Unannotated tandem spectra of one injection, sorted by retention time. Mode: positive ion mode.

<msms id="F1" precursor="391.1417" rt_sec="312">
<mzs>83.0508 93.0714 95.0508 107.0872 109.0665 119.0872 135.0820 149.0251 211.1150 285.1162 299.1326 313.1130 345.1375 359.1234 359.1634 373.1373 373.1758 374.1685</mzs>
<intensities>74 65 74 71 72 67 66 85 66 66 68 68 73 70 77 100 89 72</intensities>
</msms>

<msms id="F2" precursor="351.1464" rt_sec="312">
<mzs>157.1029 173.0979 185.0983 199.1141 227.1095 245.1191 259.1347 273.1167 274.1113 287.1314 291.1315 292.1218 305.1438 306.1379 319.1311 320.1171 333.1402 334.1330</mzs>
<intensities>59 57 54 57 58 57 60 63 56 77 55 54 59 54 92 59 100 85</intensities>
</msms>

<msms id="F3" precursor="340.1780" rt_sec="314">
<mzs>74.0253 80.0511 95.0872 119.0871 133.1028 140.0722 147.0821 161.0978 166.0880 175.1137 202.1247 203.1089 207.1401 234.1512 262.1468 280.1573 294.1727 322.1324</mzs>
<intensities>32 39 69 34 36 24 25 37 24 68 37 67 28 26 31 25 100 26</intensities>
</msms>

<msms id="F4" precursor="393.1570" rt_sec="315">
<mzs>86.0981 95.0508 109.0664 185.0982 215.1087 227.1095 241.1248 255.1043 269.1203 287.1315 301.1484 315.1283 329.1426 333.1423 347.1547 361.1415 375.1515 376.1397</mzs>
<intensities>86 55 65 52 53 57 55 52 60 57 50 65 72 66 68 76 100 71</intensities>
</msms>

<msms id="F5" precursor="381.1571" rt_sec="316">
<mzs>105.0715 119.0872 145.1028 173.0982 201.0931 215.1090 229.1244 243.1033 257.1192 275.1311 303.1283 317.1422 322.1395 331.1288 345.1373 349.1422 363.1510 364.1421</mzs>
<intensities>76 64 54 51 55 61 52 55 69 48 58 65 66 46 56 100 100 65</intensities>
</msms>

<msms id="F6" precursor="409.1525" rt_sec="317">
<mzs>83.0508 109.0665 127.0406 153.0565 173.0981 175.0095 201.1270 215.1088 243.1037 257.1194 285.1156 303.1274 331.1230 345.1379 349.1338 377.1334 391.1396 409.1512</mzs>
<intensities>71 77 67 75 67 84 72 76 74 68 87 71 86 80 70 93 100 94</intensities>
</msms>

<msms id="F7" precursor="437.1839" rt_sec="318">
<mzs>83.0508 86.0981 95.0507 109.0664 120.0824 173.0981 176.0937 227.1093 241.1255 313.1112 331.1231 359.1139 359.1587 373.1311 401.1675 405.1748 419.1881 420.1723</mzs>
<intensities>71 100 63 67 87 57 72 63 59 70 60 58 57 75 59 85 91 64</intensities>
</msms>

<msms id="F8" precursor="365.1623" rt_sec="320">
<mzs>157.1031 164.0718 173.0979 185.0983 199.1141 213.0936 227.1094 241.1248 259.1086 287.1330 301.1483 305.1497 319.1609 329.1432 333.1485 334.1343 347.1573 348.1499</mzs>
<intensities>48 45 45 45 46 49 48 51 53 49 61 53 45 46 100 52 84 79</intensities>
</msms>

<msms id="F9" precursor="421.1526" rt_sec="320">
<mzs>83.0508 86.0980 93.0715 95.0508 109.0665 119.0872 120.0825 123.0821 227.1094 297.1161 343.1228 357.1366 361.1340 375.1477 389.1297 389.1804 403.1402 421.1570</mzs>
<intensities>54 49 53 53 56 62 60 50 50 51 64 51 56 53 58 59 86 100</intensities>
</msms>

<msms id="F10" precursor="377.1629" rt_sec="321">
<mzs>83.0508 95.0508 97.0664 109.0665 135.0821 157.1035 159.0822 173.0978 201.0935 215.1093 229.1247 299.1337 313.1481 317.1489 331.1609 345.1480 359.1585 360.1496</mzs>
<intensities>55 58 57 62 75 56 53 59 53 59 57 57 65 54 62 81 100 67</intensities>
</msms>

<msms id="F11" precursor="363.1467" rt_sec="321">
<mzs>83.0508 105.0715 109.0665 114.0931 119.0872 157.1030 173.0981 185.0982 197.0985 229.1242 257.1187 271.1375 285.1183 299.1331 303.1321 317.1450 331.1311 345.1434</mzs>
<intensities>51 57 52 61 63 50 57 54 49 56 71 52 60 61 62 74 89 100</intensities>
</msms>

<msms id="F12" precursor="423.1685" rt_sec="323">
<mzs>72.0825 83.0509 86.0981 95.0508 109.0665 120.0826 180.1041 215.1415 227.1095 289.1574 299.1317 345.1406 359.1563 387.1466 391.1523 405.1637 406.1486 423.1687</mzs>
<intensities>74 52 58 55 58 92 77 55 50 53 57 67 52 50 70 100 56 98</intensities>
</msms>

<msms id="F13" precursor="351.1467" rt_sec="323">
<mzs>120.0825 157.1028 173.0980 185.0982 199.1140 203.1085 227.1093 241.1250 245.1196 259.1366 273.1173 287.1320 291.1298 305.1433 319.1212 320.1178 333.1404 334.1337</mzs>
<intensities>60 59 58 59 59 64 73 60 78 58 70 82 59 77 76 73 100 82</intensities>
</msms>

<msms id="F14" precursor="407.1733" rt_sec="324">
<mzs>83.0508 95.0508 107.0871 109.0664 135.0820 215.1096 227.1089 241.1253 255.1034 255.1413 269.1203 283.1362 329.1438 343.1580 361.1297 375.1572 389.1727 390.1595</mzs>
<intensities>63 59 58 75 75 58 66 77 63 59 65 66 61 60 58 82 100 69</intensities>
</msms>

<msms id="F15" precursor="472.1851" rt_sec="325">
<mzs>59.0508 69.0351 83.0509 86.0981 95.0508 99.0457 107.0872 109.0665 111.0458 113.0613 121.0666 123.0821 125.0614 135.0820 163.0769 189.0927 377.1251 437.1424</mzs>
<intensities>51 53 74 100 86 58 52 78 61 57 54 57 61 53 53 53 73 76</intensities>
</msms>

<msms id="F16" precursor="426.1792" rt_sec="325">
<mzs>83.0508 95.0508 103.0406 109.0664 159.0823 215.1093 241.1254 243.1041 285.1152 303.1267 331.1212 345.1367 349.1335 363.1481 391.1406 394.1550 409.1539 426.1758</mzs>
<intensities>74 68 79 68 64 70 66 71 77 64 84 74 64 85 100 63 85 69</intensities>
</msms>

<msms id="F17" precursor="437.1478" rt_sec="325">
<mzs>83.0509 86.0981 95.0508 109.0664 120.0824 173.0979 176.0943 227.1094 239.1106 285.1156 313.1116 313.1474 359.1124 373.1298 401.1689 405.1733 419.1382 419.1876</mzs>
<intensities>50 81 54 66 100 51 84 52 49 54 51 51 49 57 55 61 49 69</intensities>
</msms>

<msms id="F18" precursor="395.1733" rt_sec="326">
<mzs>109.0665 173.0979 201.0933 215.1088 227.1091 229.0887 243.1038 271.1359 299.1313 313.1469 317.1062 317.1432 331.1579 359.1535 363.1575 377.1276 377.1663 378.1609</mzs>
<intensities>66 68 77 84 65 66 70 84 67 64 69 77 70 85 75 65 100 67</intensities>
</msms>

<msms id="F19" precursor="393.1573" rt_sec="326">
<mzs>83.0508 86.0982 109.0664 120.0825 199.1138 213.0932 227.1093 241.1254 255.1032 269.1223 287.1340 301.1500 329.1446 333.1435 347.1574 361.1422 375.1549 376.1405</mzs>
<intensities>66 72 66 63 62 63 77 80 61 76 75 59 88 67 86 80 100 69</intensities>
</msms>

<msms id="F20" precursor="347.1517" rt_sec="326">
<mzs>83.0508 99.0457 105.0715 107.0871 109.0665 123.0821 157.1028 171.1185 173.0981 199.1141 227.1095 241.1257 283.1350 287.1335 301.1471 315.1346 329.1448 330.1384</mzs>
<intensities>62 96 58 61 69 61 60 63 59 58 65 85 59 61 100 64 77 60</intensities>
</msms>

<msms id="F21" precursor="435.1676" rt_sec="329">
<mzs>69.0351 83.0509 95.0508 105.0716 109.0665 135.0821 167.0727 175.0769 227.1104 255.1046 283.1371 311.1321 329.1436 357.1400 371.1543 403.1496 417.1604 435.1667</mzs>
<intensities>43 51 52 45 56 44 43 48 43 46 44 46 44 52 60 50 74 100</intensities>
</msms>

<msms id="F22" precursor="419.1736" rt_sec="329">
<mzs>83.0508 93.0715 95.0508 109.0664 119.0873 123.0820 135.0820 173.0980 189.0924 199.1141 201.0931 295.1351 355.1595 359.1570 373.1729 387.1608 401.1709 402.1570</mzs>
<intensities>84 90 82 92 69 67 74 66 67 67 66 68 78 74 75 81 100 67</intensities>
</msms>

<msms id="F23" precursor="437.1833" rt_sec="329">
<mzs>83.0508 93.0715 95.0508 107.0871 109.0663 119.0871 121.0664 157.1030 163.0773 215.1091 227.1093 239.1106 285.1158 299.1317 359.1568 405.1729 419.1857 420.1721</mzs>
<intensities>72 67 67 66 91 65 68 70 76 69 65 66 77 71 67 100 100 66</intensities>
</msms>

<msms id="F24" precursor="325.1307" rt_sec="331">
<mzs>119.0871 145.1027 159.0822 173.0981 177.0929 187.0775 191.1087 201.0933 203.1085 205.0874 219.1034 229.0883 247.0976 261.1155 265.1129 294.1007 307.1224 307.1584</mzs>
<intensities>66 68 71 85 81 64 81 92 64 76 100 69 96 77 68 96 77 72</intensities>
</msms>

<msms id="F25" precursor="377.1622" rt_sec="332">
<mzs>81.0715 83.0508 93.0715 109.0664 135.0818 141.0926 211.1147 215.1090 229.1248 271.1372 285.1176 299.1326 313.1482 317.1465 331.1594 345.1473 359.1566 360.1503</mzs>
<intensities>86 41 43 86 43 100 42 42 44 54 46 46 59 43 56 51 80 55</intensities>
</msms>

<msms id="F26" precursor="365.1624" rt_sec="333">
<mzs>157.1029 173.0982 187.1139 199.1142 213.0936 215.1090 227.1088 231.1034 241.1251 259.1359 287.1317 301.1469 319.1585 329.1420 333.1461 334.1326 347.1552 348.1493</mzs>
<intensities>56 56 54 58 56 55 57 55 65 66 69 79 72 56 73 62 100 76</intensities>
</msms>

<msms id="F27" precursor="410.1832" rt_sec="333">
<mzs>109.0665 173.0978 199.1141 201.0936 215.1085 218.0835 227.1091 231.1037 243.1040 246.0785 257.1198 287.1312 315.1268 329.1419 347.1534 375.1484 393.1613 410.1804</mzs>
<intensities>57 52 51 66 60 100 62 54 57 56 53 68 65 60 60 71 84 66</intensities>
</msms>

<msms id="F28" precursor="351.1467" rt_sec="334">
<mzs>157.1030 173.0980 185.0980 199.1141 203.1083 217.1243 227.1094 231.1030 245.1191 259.1360 273.1156 274.1117 287.1312 305.1424 319.1284 320.1172 333.1389 334.1328</mzs>
<intensities>55 55 55 60 57 64 66 63 80 60 72 57 78 76 75 69 100 67</intensities>
</msms>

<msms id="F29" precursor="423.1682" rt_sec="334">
<mzs>83.0508 86.0981 93.0716 95.0508 109.0665 157.1031 201.0932 211.1148 215.1092 257.1197 285.1162 299.1313 345.1388 359.1534 387.1452 391.1524 405.1618 423.1691</mzs>
<intensities>64 100 62 68 68 60 62 66 68 65 66 86 83 71 65 79 90 92</intensities>
</msms>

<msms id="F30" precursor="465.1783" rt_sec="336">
<mzs>69.0352 83.0508 93.0717 95.0508 107.0871 109.0664 111.0457 119.0872 135.0820 151.0772 163.0773 239.1108 341.1426 429.1521 433.1618 447.1736 448.1620 465.1755</mzs>
<intensities>66 85 75 97 78 98 75 79 82 71 72 68 76 69 77 82 69 100</intensities>
</msms>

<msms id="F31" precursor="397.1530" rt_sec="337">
<mzs>81.0716 109.0665 141.0926 173.0979 201.0934 203.1088 213.0941 215.1089 227.1096 231.1040 245.1198 259.0996 273.1153 287.1312 301.1106 319.1218 333.1368 379.1440</mzs>
<intensities>73 100 82 69 72 79 69 71 71 90 77 83 94 69 84 92 76 96</intensities>
</msms>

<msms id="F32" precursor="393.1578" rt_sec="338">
<mzs>83.0508 109.0665 157.1031 173.0979 185.0982 215.1091 227.1095 241.1253 269.1206 283.1361 287.1318 315.1274 329.1425 333.1401 347.1540 361.1404 375.1507 376.1430</mzs>
<intensities>67 73 62 61 61 64 81 76 81 61 86 81 100 62 80 84 85 63</intensities>
</msms>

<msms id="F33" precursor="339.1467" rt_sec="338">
<mzs>121.0665 145.1030 173.0981 187.1139 191.1089 201.0935 215.1092 219.1031 233.1192 261.1156 262.1114 275.1313 290.1059 293.1418 308.1165 321.1380 322.1333 339.1497</mzs>
<intensities>61 62 78 66 64 68 83 65 76 83 72 84 67 65 85 100 86 89</intensities>
</msms>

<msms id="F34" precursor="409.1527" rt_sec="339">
<mzs>119.0872 215.1093 227.1092 229.1248 241.1251 243.1037 257.1197 271.0996 285.1156 285.1513 303.1266 313.1102 331.1223 345.1374 349.1321 377.1287 391.1381 409.1483</mzs>
<intensities>65 74 65 70 66 73 77 70 91 66 78 66 86 67 69 66 90 100</intensities>
</msms>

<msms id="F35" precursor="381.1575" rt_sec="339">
<mzs>119.0872 138.0565 164.0722 173.0979 189.0931 215.1090 229.1243 243.1037 257.1202 275.1316 285.1155 303.1274 317.1422 335.1537 349.0983 349.1405 363.1481 381.1626</mzs>
<intensities>47 75 69 52 47 64 52 51 67 46 56 61 58 46 57 63 100 79</intensities>
</msms>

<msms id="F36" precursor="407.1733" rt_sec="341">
<mzs>83.0508 95.0508 107.0871 109.0663 119.0872 213.0939 215.1091 227.1091 241.1249 255.1407 269.1204 283.1360 301.1472 343.1581 371.1529 375.1565 389.1689 390.1590</mzs>
<intensities>55 53 59 66 51 51 51 79 66 61 63 67 61 68 52 54 100 79</intensities>
</msms>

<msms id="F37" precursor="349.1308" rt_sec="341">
<mzs>109.0665 157.1029 173.0979 187.1138 199.1141 201.0930 215.1086 229.1243 243.1036 243.1405 257.1206 271.1358 285.1518 303.1273 303.1632 317.1143 331.1230 331.1587</mzs>
<intensities>55 63 58 56 53 66 64 70 74 59 59 58 59 68 62 85 64 100</intensities>
</msms>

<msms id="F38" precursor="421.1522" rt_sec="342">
<mzs>83.0508 93.0715 105.0714 107.0872 109.0665 151.0771 157.1027 227.1102 241.1259 255.1403 269.1204 297.1160 315.1267 343.1226 357.1381 403.1452 403.1848 421.1559</mzs>
<intensities>85 67 67 69 76 67 68 68 77 66 89 80 69 78 69 96 78 100</intensities>
</msms>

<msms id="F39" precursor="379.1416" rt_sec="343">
<mzs>109.0664 157.1031 173.0981 206.1561 213.0939 227.1091 229.1248 273.1151 287.1315 301.1115 315.1263 315.1624 319.1231 333.1375 343.1576 347.1239 361.1326 361.1703</mzs>
<intensities>58 59 61 100 64 64 60 64 64 64 72 73 63 63 62 74 84 87</intensities>
</msms>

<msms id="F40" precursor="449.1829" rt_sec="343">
<mzs>83.0507 93.0716 95.0508 105.0716 107.0871 109.0665 111.0457 119.0871 123.0821 135.0821 137.0615 147.0825 155.0721 173.0979 175.0774 325.1470 417.1713 431.1802</mzs>
<intensities>84 68 90 68 68 94 70 73 69 72 68 65 65 69 68 66 76 100</intensities>
</msms>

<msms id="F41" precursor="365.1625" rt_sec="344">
<mzs>145.1028 157.1029 171.1185 173.0978 199.1139 215.1090 227.1089 241.1250 259.1372 287.1331 301.1487 319.1599 329.1434 333.1477 334.1344 347.1563 347.2363 348.1508</mzs>
<intensities>56 54 52 58 56 58 58 62 66 72 85 61 64 65 60 100 53 62</intensities>
</msms>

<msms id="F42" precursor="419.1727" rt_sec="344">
<mzs>83.0508 93.0714 95.0507 105.0716 107.0871 109.0665 119.0871 121.0664 123.0821 135.0820 147.0822 159.0823 161.0977 163.0773 201.0934 215.1093 373.1725 401.1667</mzs>
<intensities>78 69 79 62 67 88 69 76 66 75 68 67 63 80 73 67 66 100</intensities>
</msms>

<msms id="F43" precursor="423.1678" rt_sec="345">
<mzs>83.0508 86.0981 95.0508 107.0872 109.0665 120.0824 125.0614 215.1090 215.1414 257.1187 299.1313 327.1266 345.1389 359.1537 391.1562 405.1583 406.1488 423.1690</mzs>
<intensities>69 93 71 70 82 70 67 79 73 74 87 73 100 78 72 92 68 92</intensities>
</msms>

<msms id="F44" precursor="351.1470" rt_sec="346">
<mzs>157.1030 173.0979 185.0983 199.1139 203.1088 227.1091 231.1034 245.1193 259.1357 273.1160 287.1312 291.1289 305.1423 319.1285 320.1170 333.1382 334.1333 351.1514</mzs>
<intensities>45 40 44 42 44 54 45 58 42 53 55 44 52 54 49 69 43 100</intensities>
</msms>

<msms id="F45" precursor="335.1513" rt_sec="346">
<mzs>107.0872 120.0591 145.1027 157.1028 159.1186 164.0721 173.0978 187.1138 201.0930 215.1083 229.1242 243.1396 257.1211 271.1359 275.1336 289.1471 303.1352 317.1443</mzs>
<intensities>53 94 58 65 53 53 53 66 60 81 100 66 61 71 59 82 81 98</intensities>
</msms>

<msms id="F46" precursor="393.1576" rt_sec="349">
<mzs>83.0508 86.0980 96.0824 107.0871 109.0664 143.1194 199.1138 227.1089 241.1251 269.1202 287.1313 315.1262 329.1420 333.1391 347.1530 361.1383 375.1479 393.1625</mzs>
<intensities>38 58 100 39 45 60 40 51 49 41 40 51 62 38 42 43 68 77</intensities>
</msms>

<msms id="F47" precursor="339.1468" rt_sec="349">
<mzs>109.0664 119.0871 137.0613 145.1027 173.0981 187.1137 215.1086 219.1035 233.1192 243.1040 261.1144 275.1312 293.1420 303.1261 307.1288 308.1162 321.1407 322.1338</mzs>
<intensities>64 53 66 53 75 58 70 62 56 54 71 68 58 53 55 71 100 53</intensities>
</msms>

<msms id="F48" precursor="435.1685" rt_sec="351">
<mzs>83.0508 93.0716 95.0508 109.0665 119.0872 120.0825 121.0663 135.0818 157.1031 163.0770 311.1313 329.1425 357.1373 371.1529 375.1490 389.1634 417.1561 435.1653</mzs>
<intensities>75 58 66 83 55 69 59 55 57 57 63 55 60 54 57 58 61 100</intensities>
</msms>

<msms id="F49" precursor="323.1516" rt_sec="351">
<mzs>59.0508 145.1028 157.1030 161.0979 173.0979 175.0772 189.0931 199.1140 203.1085 217.0873 217.1240 245.1203 259.1360 277.1472 291.1358 292.1212 305.1443 306.1380</mzs>
<intensities>100 56 54 56 57 58 58 60 62 68 67 76 67 54 90 68 80 67</intensities>
</msms>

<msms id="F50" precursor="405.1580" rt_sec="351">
<mzs>83.0508 93.0715 107.0871 109.0665 119.0870 135.0820 147.0822 173.0981 185.0982 189.0929 253.1261 299.1318 327.1273 345.1400 359.1534 373.1388 387.1447 405.1639</mzs>
<intensities>36 38 36 49 35 38 35 35 35 35 39 48 38 42 43 41 54 100</intensities>
</msms>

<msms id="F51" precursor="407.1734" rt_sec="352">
<mzs>93.0714 95.0508 109.0665 119.0872 215.1089 227.1095 241.1252 255.1043 255.1406 269.1205 283.1359 329.1427 343.1576 361.1703 375.1596 389.1673 390.1562 407.1784</mzs>
<intensities>45 48 47 48 46 60 56 46 46 46 52 63 58 47 47 72 46 100</intensities>
</msms>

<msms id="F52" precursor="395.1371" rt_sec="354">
<mzs>96.0824 109.0664 135.0820 157.1029 161.0978 211.1145 215.1088 229.0886 229.1246 243.1036 257.1200 271.1357 299.1307 313.1470 317.1423 331.1575 359.1527 377.1652</mzs>
<intensities>56 58 56 58 57 55 61 56 61 61 66 66 71 54 73 79 70 100</intensities>
</msms>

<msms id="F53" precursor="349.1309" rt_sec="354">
<mzs>157.1030 173.0979 187.1141 201.0931 215.1089 229.1241 243.1046 243.1407 257.1203 271.1364 285.1516 289.1135 303.1262 303.1626 317.1136 331.1225 331.1588 349.1354</mzs>
<intensities>46 51 45 54 60 61 57 58 56 48 55 52 63 73 52 55 91 100</intensities>
</msms>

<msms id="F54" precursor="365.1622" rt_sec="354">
<mzs>69.0715 119.0871 157.1030 185.0979 199.1138 215.1091 227.1093 241.1252 245.1194 259.1359 287.1313 301.1471 305.1440 319.1582 329.1415 333.1092 347.1540 348.1493</mzs>
<intensities>77 60 59 55 59 57 67 64 55 65 74 75 56 70 55 70 100 61</intensities>
</msms>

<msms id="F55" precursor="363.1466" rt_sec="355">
<mzs>109.0664 135.0820 171.1185 173.0978 215.1088 229.1236 243.1026 243.1404 257.0940 257.1205 271.1083 271.1370 285.1161 303.1316 317.1423 331.1310 345.1379 345.1752</mzs>
<intensities>45 41 43 43 47 47 43 42 63 57 60 44 49 69 69 100 59 50</intensities>
</msms>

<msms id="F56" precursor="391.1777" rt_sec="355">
<mzs>72.0824 83.0508 86.0980 93.0715 105.0714 107.0871 109.0664 119.0871 120.0824 123.0820 135.0820 149.0249 285.1158 345.1376 345.1747 359.1617 373.1737 374.1664</mzs>
<intensities>53 49 82 43 48 47 59 44 100 48 43 63 46 47 45 46 60 48</intensities>
</msms>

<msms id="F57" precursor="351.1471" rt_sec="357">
<mzs>157.1029 173.0979 185.0982 199.1137 203.1088 217.1241 227.1093 231.1035 245.1189 259.1358 273.1157 287.1312 291.1285 305.1419 319.1263 320.1170 333.1373 351.1508</mzs>
<intensities>42 49 48 44 48 47 52 48 56 43 64 58 48 57 44 45 73 100</intensities>
</msms>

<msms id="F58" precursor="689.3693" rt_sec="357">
<mzs>95.0508 135.0694 176.1090 177.1167 206.1198 234.1151 601.3552 602.3583 689.3728</mzs>
<intensities>2 3 60 16 17 5 39 8 100</intensities>
</msms>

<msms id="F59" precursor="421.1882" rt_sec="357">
<mzs>83.0508 93.0715 95.0507 107.0872 109.0664 119.0871 121.0665 123.0820 135.0822 159.0818 211.1151 255.1039 269.1204 297.1157 343.1211 357.1740 403.1443 403.1914</mzs>
<intensities>71 70 67 66 81 69 69 63 64 63 67 63 84 68 100 68 77 87</intensities>
</msms>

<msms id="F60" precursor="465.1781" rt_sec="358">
<mzs>83.0508 93.0715 95.0507 95.0873 105.0713 107.0874 109.0665 119.0873 121.0663 135.0819 173.0981 175.0770 341.1421 387.1472 401.1639 433.1620 447.1650 465.1741</mzs>
<intensities>100 67 76 57 58 55 88 60 61 61 59 56 58 62 58 56 66 56</intensities>
</msms>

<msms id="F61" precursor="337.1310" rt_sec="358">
<mzs>145.1027 173.0982 187.1139 189.0928 203.1088 213.0936 217.0877 231.1034 245.1191 259.0998 273.1513 277.1116 291.1265 301.1468 305.1518 319.1224 319.1588 337.1344</mzs>
<intensities>58 59 58 63 64 58 65 88 61 72 77 61 71 58 78 72 100 94</intensities>
</msms>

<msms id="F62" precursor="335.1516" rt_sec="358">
<mzs>109.0665 119.0871 145.1028 157.1027 159.1184 173.0979 187.1137 201.0930 211.1142 215.1084 229.1241 243.1399 257.1217 271.1360 275.1330 289.1466 303.1344 317.1435</mzs>
<intensities>51 52 55 63 52 66 62 66 56 83 87 71 64 74 54 98 77 100</intensities>
</msms>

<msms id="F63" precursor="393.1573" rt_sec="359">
<mzs>83.0508 93.0715 105.0715 109.0665 120.0825 171.1188 173.0981 199.1139 227.1091 241.1249 269.1211 287.1321 315.1279 329.1429 333.1404 347.1544 361.1365 375.1464</mzs>
<intensities>57 58 59 59 100 56 58 58 85 60 59 62 71 75 57 61 64 86</intensities>
</msms>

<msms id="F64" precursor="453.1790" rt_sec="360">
<mzs>83.0508 95.0509 109.0664 111.0457 121.0663 135.0821 159.0822 189.0929 199.1141 227.1098 269.1201 311.1309 315.1262 329.1426 357.1368 375.1488 435.1704 453.1756</mzs>
<intensities>82 82 89 79 75 77 83 86 75 90 78 76 92 83 86 100 98 81</intensities>
</msms>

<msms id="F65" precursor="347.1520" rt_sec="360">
<mzs>93.0717 105.0716 109.0664 119.0871 157.1031 163.0769 171.1187 185.0983 199.1141 213.1299 227.1098 241.1252 255.1409 287.1328 301.1469 329.1428 329.1793 347.1565</mzs>
<intensities>28 27 27 28 29 28 31 31 33 28 34 40 32 36 53 39 28 100</intensities>
</msms>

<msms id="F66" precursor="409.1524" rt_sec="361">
<mzs>109.0664 201.0930 215.1091 229.1246 243.1038 257.1193 271.0997 271.1359 285.1157 303.1264 313.1133 331.1216 345.1439 377.1325 377.1728 391.1429 391.1814 409.1583</mzs>
<intensities>53 51 52 51 57 55 49 53 63 50 54 67 100 49 51 59 61 67</intensities>
</msms>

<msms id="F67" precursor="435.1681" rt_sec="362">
<mzs>81.0716 83.0508 93.0716 95.0508 105.0715 107.0872 109.0665 119.0874 123.0821 125.0613 199.1141 311.1310 329.1431 357.1358 375.1515 400.2539 417.1542 435.1661</mzs>
<intensities>54 51 45 46 45 46 67 50 48 45 44 45 44 54 47 44 61 100</intensities>
</msms>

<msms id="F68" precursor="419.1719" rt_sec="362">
<mzs>83.0508 93.0714 95.0508 99.0457 105.0715 107.0870 109.0665 111.0457 119.0871 121.0663 123.0820 135.0821 173.0977 267.1408 313.1475 341.1405 355.1585 401.1637</mzs>
<intensities>74 62 79 59 64 71 91 58 78 69 64 74 68 63 61 64 65 100</intensities>
</msms>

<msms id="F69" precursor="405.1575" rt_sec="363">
<mzs>83.0507 93.0715 95.0507 107.0871 119.0871 123.0821 131.0869 133.1026 135.0820 145.1029 159.0821 173.0978 173.1344 239.1099 299.1321 327.1269 359.1538 387.1442</mzs>
<intensities>67 65 58 74 69 58 60 73 64 62 59 59 100 60 70 63 69 75</intensities>
</msms>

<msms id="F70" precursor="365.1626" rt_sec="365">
<mzs>145.1028 157.1028 171.1186 173.0980 199.1139 203.1089 227.1095 231.1040 241.1248 245.1190 259.1374 287.1332 301.1490 305.1460 319.1597 329.1438 334.1348 347.1560</mzs>
<intensities>53 51 55 51 63 52 60 58 66 52 71 79 86 54 74 56 49 100</intensities>
</msms>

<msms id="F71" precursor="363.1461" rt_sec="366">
<mzs>91.0558 93.0714 105.0714 107.0871 119.0871 131.0870 135.0820 157.1027 159.0820 257.1202 285.1158 298.2047 303.1279 317.1420 331.1292 345.1377 345.1747 363.1501</mzs>
<intensities>65 45 45 48 40 43 41 42 41 54 39 100 43 53 43 45 39 94</intensities>
</msms>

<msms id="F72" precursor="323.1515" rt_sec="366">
<mzs>109.0664 119.0871 135.0821 157.1028 161.0978 173.0978 175.1137 189.0928 203.1084 217.0880 217.1243 231.1394 245.1190 259.1367 264.1274 277.1476 305.1437 306.1393</mzs>
<intensities>64 71 67 64 70 66 68 93 86 75 100 67 89 90 67 81 100 66</intensities>
</msms>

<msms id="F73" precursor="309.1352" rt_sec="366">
<mzs>59.0507 119.0870 133.1027 159.1186 161.0979 175.0773 175.1135 189.0930 203.1087 217.0869 217.1239 231.1038 245.1197 246.1152 249.1132 263.1298 278.1417 291.1265</mzs>
<intensities>52 53 47 48 61 46 60 73 100 46 64 78 64 60 63 61 59 73</intensities>
</msms>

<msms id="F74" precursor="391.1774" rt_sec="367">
<mzs>93.0715 107.0872 109.0664 119.0871 149.0251 157.1030 211.1145 215.1090 225.1298 239.1101 257.1273 285.1518 299.1320 313.1467 327.1612 345.1739 373.1722 374.1650</mzs>
<intensities>51 54 76 53 78 52 56 52 51 63 54 60 55 51 58 60 100 63</intensities>
</msms>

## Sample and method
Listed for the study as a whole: Synechococcus, environmental samples
Instrument: Q Exactive
Sample: material: marine DOM; method: Pos mode, MS2
Project: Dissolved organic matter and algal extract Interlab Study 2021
